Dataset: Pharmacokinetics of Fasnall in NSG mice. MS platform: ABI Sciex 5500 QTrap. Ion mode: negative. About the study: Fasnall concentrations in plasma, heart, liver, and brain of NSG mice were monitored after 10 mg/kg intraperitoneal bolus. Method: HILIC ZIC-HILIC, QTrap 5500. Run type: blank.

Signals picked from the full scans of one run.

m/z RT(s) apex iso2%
227.202 20 1.8e3 -
253.217 80 5.0e3 -
255.230 81 1.8e4 -
227.202 85 3.9e3 -
143.108 88 7.1e4 -
269.249 93 2.2e3 -
253.217 98 4.1e3 -
44.998 165 1.9e6 -
73.030 165 7.5e4 -
88.052 170 1.8e4 -
71.014 170 7.7e2 -
87.009 172 9.1e4 -
59.015 178 8.2e4 -
62.033 180 4.0e6 -
120.012 286 3.2e3 -
120.012 298 6.6e3 -
120.012 309 2.0e4 -
78.960 321 2.4e2 -
99.009 366 3.6e3 -
88.040 373 1.6e3 -
128.035 373 7.4e2 -
78.960 373 2.4e2 -
120.012 380 1.7e4 -
79.957 380 1.2e3 -
102.056 388 5.1e3 -
88.040 389 2.1e3 -
128.035 391 6.8e2 -
120.012 399 1.3e4 -
128.035 404 6.8e2 -
120.012 408 1.5e4 -
71.014 408 2.1e3 -
128.035 415 4.9e2 -
71.014 421 5.2e3 -
71.014 427 5.0e3 -
71.014 436 4.1e3 -
120.012 443 5.0e4 -
73.033 452 6.9e3 -
71.014 452 5.7e3 -
115.004 455 6.5e3 -
71.014 485 4.2e3 -
87.009 519 2.2e3 -
